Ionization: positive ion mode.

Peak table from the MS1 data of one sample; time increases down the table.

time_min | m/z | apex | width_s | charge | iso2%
12.77 | 628.429 | 7.9e1 | 9 | - | -
12.78 | 140.992 | 8.2e1 | 3 | - | -
12.78 | 528.239 | 5.2e1 | 9 | - | -
12.78 | 911.407 | 5.0e1 | 4 | - | -
12.78 | 719.300 | 4.0e1 | 6 | - | -
12.79 | 740.455 | 5.6e1 | 9 | - | -
12.79 | 409.271 | 1.2e2 | 16 | - | -
12.79 | 515.328 | 7.9e1 | 6 | - | -
12.79 | 483.258 | 6.4e1 | 6 | - | -
12.79 | 741.448 | 6.2e1 | 6 | 1 | -
12.79 | 416.182 | 4.2e1 | 9 | - | -
12.80 | 726.442 | 7.9e1 | 26 | - | -
12.80 | 674.288 | 5.8e1 | 21 | - | -
12.80 | 908.567 | 4.4e1 | 7 | - | -
12.80 | 901.397 | 4.2e1 | 4 | - | -
12.80 | 142.989 | 4.1e1 | 18 | - | -
12.80 | 543.359 | 3.8e1 | 5 | - | -
12.81 | 760.463 | 4.5e1 | 15 | - | -
12.81 | 499.335 | 4.0e1 | 5 | - | -
12.81 | 690.291 | 3.9e1 | 13 | - | -
12.82 | 775.467 | 8.5e1 | 16 | 1 | -
12.82 | 628.424 | 6.2e1 | 4 | - | -
12.82 | 647.425 | 4.8e1 | 4 | - | -
12.83 | 757.451 | 7.7e1 | 12 | 1 | -
12.83 | 807.489 | 5.0e1 | 6 | - | -
12.83 | 527.746 | 4.7e1 | 16 | - | -
12.83 | 913.418 | 4.1e1 | 5 | - | -
12.84 | 833.460 | 1.0e2 | 10 | - | -
12.84 | 133.977 | 3.8e1 | 6 | - | -
12.85 | 145.955 | 8.1e1 | 48 | - | -
12.85 | 705.286 | 6.7e1 | 4 | - | -
12.85 | 461.325 | 5.5e1 | 2 | - | -
12.85 | 581.414 | 5.2e1 | 26 | - | -
12.86 | 140.995 | 5.9e1 | 5 | - | -
12.86 | 835.459 | 5.6e1 | 19 | - | -
12.86 | 575.392 | 5.0e1 | 9 | - | -
12.86 | 740.448 | 4.6e1 | 6 | - | -
12.86 | 133.975 | 4.4e1 | 50 | - | -
12.87 | 731.397 | 1.2e2 | 26 | - | -
12.87 | 140.988 | 1.0e2 | 6 | - | -
